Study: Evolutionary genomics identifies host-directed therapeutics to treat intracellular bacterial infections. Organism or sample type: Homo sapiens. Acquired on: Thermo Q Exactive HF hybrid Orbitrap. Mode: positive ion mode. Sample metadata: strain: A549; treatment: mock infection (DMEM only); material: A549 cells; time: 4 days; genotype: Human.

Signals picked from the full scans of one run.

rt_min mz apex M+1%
5.74 219.134 5.0e6 9
5.77 118.065 5.0e6 -
5.82 762.527 3.8e6 44
5.83 161.092 1.0e7 6
5.85 74.060 8.1e6 -
5.85 118.065 4.6e6 -
5.87 74.060 9.6e6 3
5.89 74.060 9.9e6 3
5.89 74.096 4.0e6 -
5.92 74.060 4.8e6 -
5.92 147.076 3.8e6 5
5.95 118.065 4.7e6 -
5.98 118.065 4.9e6 -
5.99 106.086 5.0e6 -
6.00 74.096 3.9e6 -
6.02 144.065 4.1e6 7
6.03 245.186 1.4e7 13
6.03 106.086 1.4e7 5
6.03 161.092 1.4e7 6
6.10 118.065 4.5e6 -
6.13 118.065 4.3e6 -
6.15 140.090 1.3e7 -
6.15 90.091 5.2e6 5
6.18 137.046 2.2e7 5
6.19 279.170 3.7e6 14
6.20 137.066 4.4e6 -
6.20 137.064 4.3e6 -
6.22 140.090 4.8e7 7
6.22 137.071 7.9e8 8
6.22 138.068 5.5e6 8
6.22 221.170 4.5e6 34
6.23 60.056 2.7e7 -
6.24 60.056 2.7e7 -
6.26 60.056 3.9e7 1
6.26 328.136 4.8e6 10
6.28 118.065 5.1e6 -
6.32 218.138 1.6e8 11
6.32 137.046 4.4e7 5
6.32 269.088 2.7e7 12
6.32 291.070 6.9e6 -
6.35 170.092 7.7e6 8
6.35 76.076 6.0e6 4
6.37 137.046 3.4e7 -
6.41 524.298 3.9e6 29
6.42 714.450 4.0e6 40
6.42 203.103 5.0e6 -
6.44 118.065 5.0e6 -
6.46 526.314 1.0e7 29
6.46 123.055 3.1e6 -
6.48 152.057 2.5e7 6
6.49 118.065 4.7e6 -
6.51 164.128 6.6e6 8
6.51 231.170 4.2e7 13
6.51 160.133 3.1e7 9
6.53 601.334 7.0e6 31
6.53 74.096 3.3e6 -
6.56 265.154 8.0e6 17
6.56 118.065 4.4e6 -
6.56 74.096 3.5e6 -
6.56 150.112 3.9e6 6
6.58 230.186 1.1e7 12
6.70 715.064 3.6e6 8
6.70 713.067 4.7e6 -
6.70 711.069 3.8e6 13
6.71 118.065 3.3e6 -
6.75 118.065 3.2e6 -
6.81 205.097 3.9e6 11
6.81 210.128 3.9e6 12
6.84 166.086 8.5e6 10
6.86 174.136 6.4e6 9
6.86 114.893 9.6e6 -
6.88 112.896 2.4e7 -
6.94 713.066 4.6e6 10
6.94 711.069 4.0e6 10
6.99 132.102 3.6e7 9
7.00 86.096 8.3e6 5
7.04 204.123 2.8e8 10
7.04 207.142 5.5e7 9
7.04 178.086 3.2e6 10
7.05 118.065 3.7e6 -
7.07 144.102 6.3e6 7
7.08 118.065 4.0e6 -
7.11 262.165 6.7e6 13
7.13 86.096 8.0e6 -
7.16 118.086 3.4e7 -
7.17 132.102 7.6e7 7
7.17 86.096 2.1e7 5
7.17 204.087 4.9e6 11
7.17 242.118 3.9e6 15
7.19 118.086 8.2e8 6
7.19 260.053 5.7e6 8
7.19 222.097 3.7e6 9
7.19 121.105 3.2e6 -
7.21 118.086 8.6e8 0
7.21 284.099 8.4e6 11
7.21 156.042 4.6e6 5
7.22 119.090 3.0e7 13
7.22 62.060 3.3e6 -
7.24 62.060 3.8e6 -
7.25 217.155 6.8e6 10
